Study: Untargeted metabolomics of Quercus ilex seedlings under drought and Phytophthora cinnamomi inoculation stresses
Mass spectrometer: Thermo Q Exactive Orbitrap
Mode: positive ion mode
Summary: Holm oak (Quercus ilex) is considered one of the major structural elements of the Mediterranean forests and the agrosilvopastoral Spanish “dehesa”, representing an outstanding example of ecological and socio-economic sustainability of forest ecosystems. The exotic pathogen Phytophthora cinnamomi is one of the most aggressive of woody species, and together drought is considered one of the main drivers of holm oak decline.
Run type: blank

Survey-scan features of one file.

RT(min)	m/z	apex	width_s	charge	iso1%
7.23	153.0541	2.8e5	2	-	-
7.23	116.9813	2.9e5	3	-	-
7.26	156.0418	4.1e5	173	-	-
7.27	109.0644	3.1e5	4	-	-
7.27	144.1381	4.5e5	5	-	-
7.27	201.1482	3.2e5	6	-	-
7.28	109.1010	7.5e5	6	-	-
7.28	241.1406	2.3e6	4	1	12
7.29	209.1144	1.7e6	4	1	13
7.29	187.1325	1.1e6	4	-	-
7.31	153.0542	3.0e5	4	-	-
7.31	109.0645	2.7e5	3	-	-
7.31	173.9811	2.2e5	47	-	-
7.32	230.1748	2.7e5	3	-	-
7.32	133.1010	2.4e5	6	-	-
7.32	252.1568	2.3e5	2	-	-
7.35	325.2482	3.5e5	2	-	-
7.35	347.2301	8.6e5	3	1	24
7.35	165.0755	2.1e5	4	-	-
7.39	153.0542	3.4e5	5	-	-
7.39	127.0751	3.2e5	10	-	-
7.40	225.1093	1.9e6	3	1	12
7.40	203.1275	1.2e6	3	-	-
7.41	109.0646	2.7e5	5	-	-
7.42	191.1639	6.4e5	3	-	-
7.42	153.0543	2.7e5	2	-	-
7.42	229.1196	2.4e5	3	-	-
7.42	171.1017	2.3e5	11	-	-
7.42	157.1221	4.2e5	5	-	-
7.42	192.1379	2.6e5	5	-	-
7.43	179.1035	5.2e5	3	-	-
7.43	139.1116	4.5e5	6	-	-
7.43	399.1773	4.4e5	3	-	-
7.43	229.1433	2.7e5	3	-	-
7.44	251.1250	8.2e5	3	-	-
7.44	127.0746	2.6e5	2	-	-
7.44	109.0644	2.2e5	2	-	-
7.44	158.9975	6.8e5	190	-	-
7.46	238.1773	2.7e5	3	-	-
7.48	127.0750	2.9e5	7	-	-
7.49	149.0070	3.3e5	10	-	-
7.50	109.0646	2.5e5	5	-	-
7.50	201.1482	3.2e5	5	-	-
7.51	223.1299	4.5e5	5	-	-
7.51	149.0169	3.7e5	45	-	-
7.51	116.9813	3.4e5	8	-	-
7.51	153.0542	2.8e5	3	-	-
7.52	325.1406	4.0e5	3	-	-
7.52	209.1507	3.3e5	3	-	-
7.54	149.0230	1.7e6	3	-	-
7.54	177.0543	1.7e6	3	1	9
7.54	223.0962	1.3e6	3	1	12
7.54	181.0492	4.5e5	4	-	-
7.54	427.1932	2.1e5	3	-	-
7.55	153.0542	2.7e5	2	-	-
7.55	265.9392	2.3e5	159	-	-
7.57	109.0645	2.5e5	7	-	-
7.57	153.0539	2.7e5	2	-	-
7.60	116.9900	3.8e5	9	-	-
7.61	159.0156	4.7e5	54	-	-
7.63	239.1248	3.9e5	4	-	-
7.63	245.1744	2.1e5	2	-	-
7.63	201.0087	2.1e5	137	-	-
7.65	153.0543	3.0e5	7	-	-
7.66	241.1200	2.2e5	4	-	-
7.67	205.0029	1.8e6	355	-	-
7.67	228.2319	2.7e5	11	-	-
7.67	261.1095	2.6e5	4	-	-
7.68	253.1406	2.3e5	11	-	-
7.69	109.0644	2.4e5	3	-	-
7.72	241.1768	4.3e5	4	-	-
7.73	118.9813	3.0e5	45	-	-
7.73	118.9821	2.8e5	42	-	-
7.73	109.0644	2.7e5	3	-	-
7.75	186.2213	3.6e5	4	-	-
7.76	241.1405	3.8e5	7	-	-
7.76	109.0645	2.7e5	2	-	-
7.76	193.1194	2.1e5	3	-	-
7.76	153.0538	2.3e5	3	-	-
7.80	277.1407	2.7e5	3	-	-
7.82	172.1693	9.6e5	3	-	-
7.82	153.0543	3.1e5	5	-	-
7.82	295.1513	2.9e5	4	-	-
7.82	194.1512	2.6e5	3	-	-
7.82	329.0780	6.8e5	3	1	25
7.83	307.0960	6.5e5	3	-	-
7.83	278.0276	2.2e5	3	-	-
7.87	267.1562	2.4e5	7	-	-
7.87	266.1723	1.1e6	3	1	17
7.87	226.1797	7.9e5	3	-	-
7.88	244.1904	1.3e6	3	1	13
7.88	109.0646	2.4e5	6	-	-
7.91	171.9917	2.4e5	75	-	-
7.91	159.0156	5.5e5	14	-	-
7.91	127.0751	2.9e5	66	-	-
7.92	209.9836	4.1e5	185	-	-
7.92	153.0541	2.7e5	3	-	-
7.92	149.0070	4.6e5	32	-	-
7.93	262.0327	2.6e5	4	-	-
7.94	228.1955	1.6e6	3	1	14
